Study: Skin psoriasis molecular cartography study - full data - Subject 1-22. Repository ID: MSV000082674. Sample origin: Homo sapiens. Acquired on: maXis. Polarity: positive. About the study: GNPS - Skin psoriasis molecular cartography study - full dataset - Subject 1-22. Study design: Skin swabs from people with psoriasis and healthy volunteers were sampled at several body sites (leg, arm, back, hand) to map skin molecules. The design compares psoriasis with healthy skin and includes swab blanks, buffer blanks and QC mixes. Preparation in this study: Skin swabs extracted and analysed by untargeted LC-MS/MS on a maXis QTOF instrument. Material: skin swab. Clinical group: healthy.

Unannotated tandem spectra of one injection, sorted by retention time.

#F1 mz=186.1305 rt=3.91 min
mz,intensity
163.115,999
186.131,616
181.125,192
146.104,89
79.022,85
164.113,74
81.019,65
125.059,62
145.103,57
169.087,54
176.018,53
167.113,52
165.107,49
182.122,49
127.093,47
75.028,44
101.045,31

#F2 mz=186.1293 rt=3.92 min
mz,intensity
186.132,999
163.115,965
181.122,393
164.118,123
145.106,122
127.090,108
128.950,76
139.110,65
143.084,63
121.067,52
182.129,47
89.041,43
181.947,42
107.056,39
159.011,37
181.060,19
128.090,17

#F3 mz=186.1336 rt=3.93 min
mz,intensity
163.115,999
186.132,817
181.122,181
89.042,95
84.046,85
165.121,77
93.034,76
146.108,71
164.118,60
79.020,58
170.106,44
101.078,38
144.091,37
153.091,32
97.049,28

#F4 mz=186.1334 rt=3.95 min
mz,intensity
186.130,999
163.115,915
145.105,200
181.127,183
164.114,153
75.028,69
102.040,66
139.075,61
127.094,57
121.074,46
167.115,45
101.060,42
140.076,36
145.929,22
161.912,21
176.996,21
95.010,17
143.987,10

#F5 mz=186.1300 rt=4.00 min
mz,intensity
163.115,999
186.130,793
181.125,294
145.102,211
127.094,178
93.039,151
79.016,78
165.106,75
116.045,72
154.058,62
120.051,58
139.076,58
146.102,58
95.017,49
164.111,49
98.983,45
173.099,42
182.123,39

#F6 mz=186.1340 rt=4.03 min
mz,intensity
163.115,999
186.130,772
181.128,282
145.106,97
164.120,69
182.129,50
141.097,45
164.099,44
115.064,39
99.061,36
127.094,33
165.118,32
135.084,29

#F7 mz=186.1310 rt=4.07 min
mz,intensity
163.114,999
186.131,768
181.125,276
127.098,152
145.105,118
164.118,87
89.036,63
182.127,53
99.058,46
128.100,40
163.035,33
129.070,32
115.052,27
177.005,25

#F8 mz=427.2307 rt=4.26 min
mz,intensity
427.235,999
117.070,213
123.079,186
243.056,141
224.131,135
113.096,133
219.172,133
319.925,130
168.949,125
346.144,125
235.199,122
279.170,120
425.233,120
375.257,112
335.221,109
385.187,106
391.186,101
283.698,85

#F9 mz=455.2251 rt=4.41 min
mz,intensity
455.229,999
227.060,131
245.153,99
233.148,95
246.140,91
342.199,91
137.023,89
277.011,83
283.028,76
211.091,70
339.152,59
453.214,55
339.066,47
205.960,34

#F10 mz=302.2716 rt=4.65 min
mz,intensity
266.250,999
284.258,381
302.270,303
236.236,217
267.256,114
249.219,89
285.264,80
242.150,57
200.205,56
183.177,55
112.068,54
93.064,51
264.237,43
208.203,41
234.227,40
299.169,40
165.161,37
267.230,37

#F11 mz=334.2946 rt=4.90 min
mz,intensity
334.291,999
316.288,427
251.246,192
285.164,126
297.235,126
281.290,121
317.285,106
232.072,96
109.063,89
234.233,83
254.253,73

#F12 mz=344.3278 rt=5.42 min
mz,intensity
308.294,999
326.306,282
309.300,199
278.283,152
341.135,69
109.103,69
306.280,69
225.224,59
325.253,56
290.288,47
291.267,38
280.300,36
190.951,35
234.152,32
258.111,28
276.266,28
279.283,28
308.241,28

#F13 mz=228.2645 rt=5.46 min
mz,intensity
169.118,999
199.130,815

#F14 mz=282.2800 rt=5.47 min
mz,intensity
282.282,999
252.275,123
264.278,115
135.118,62
81.071,56
211.204,52
265.144,28

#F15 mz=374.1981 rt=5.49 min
mz,intensity
119.049,999
237.114,895
91.053,229
238.110,198
335.164,115
112.994,108
239.115,100
120.056,98
332.293,81
137.053,77
173.092,77
335.066,67
255.228,61
328.962,54
234.184,52

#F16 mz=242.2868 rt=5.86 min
mz,intensity
242.284,999
225.077,133
225.221,123
84.958,117
178.987,107

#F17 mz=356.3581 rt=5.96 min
mz,intensity
356.361,999
331.307,227
332.316,177
313.278,174
115.066,149
354.330,138
223.170,136
115.038,122
313.300,111
274.166,102
241.948,100
333.298,91
320.265,72
230.157,42

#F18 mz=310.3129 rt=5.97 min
mz,intensity
310.313,999
196.082,148
211.105,148
83.087,137
232.137,115
292.307,115
281.304,108
93.070,62

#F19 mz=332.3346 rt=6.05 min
mz,intensity
332.330,999
119.086,170
212.237,84
234.064,37
165.131,35
317.147,33
95.087,29
299.162,28
171.079,23
309.905,23
273.268,22
240.266,18

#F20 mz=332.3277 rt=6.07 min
mz,intensity
332.330,999
119.088,199
330.335,122
212.239,104
136.920,51
91.054,40
318.170,26
208.130,13

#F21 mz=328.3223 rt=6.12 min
mz,intensity
328.324,999
310.314,174
207.127,98
309.231,98
272.131,87
285.283,77
285.108,69
125.035,35
220.215,29

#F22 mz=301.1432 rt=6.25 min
mz,intensity
301.143,999
81.033,111
221.224,85
173.954,80
255.119,80
245.075,71
240.130,61
236.907,54
299.357,53
179.180,31

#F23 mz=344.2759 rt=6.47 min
mz,intensity
106.051,999
326.276,251
239.245,198
190.128,186
245.082,177
240.237,145
289.154,142
344.279,80
311.163,74

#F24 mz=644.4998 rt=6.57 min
mz,intensity
644.494,999
627.447,138
133.091,128
111.071,117
227.153,113
97.099,104
118.093,103
601.344,92
255.122,91
359.308,83
624.446,83
397.249,79
423.293,79
457.356,79
189.164,76
346.301,76
642.485,76
229.161,74

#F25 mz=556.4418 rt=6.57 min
mz,intensity
556.446,999
539.415,544
540.423,201
133.085,133
327.200,65
177.107,55
87.047,54
178.119,53
539.348,52
372.221,44
257.251,43
407.332,42
89.065,39
227.145,38
169.202,35
185.123,34
292.198,33
258.253,33

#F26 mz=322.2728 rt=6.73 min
mz,intensity
203.989,999
265.142,843
320.261,593
275.199,234

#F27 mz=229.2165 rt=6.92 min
mz,intensity
229.218,999
191.170,135
148.088,116
87.043,105
183.093,102
95.085,68
205.013,67

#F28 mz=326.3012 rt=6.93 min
mz,intensity
123.043,999
247.239,845
181.080,619
307.263,535
93.068,511
239.239,393
305.276,381

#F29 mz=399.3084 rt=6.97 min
mz,intensity
399.312,999
397.420,339
352.357,233
353.363,150
303.285,84
114.130,74
334.349,72
396.375,72
111.084,71
167.111,59
253.205,55
397.265,52
373.260,34
255.124,24

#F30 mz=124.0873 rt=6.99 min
mz,intensity
124.086,999
124.035,263
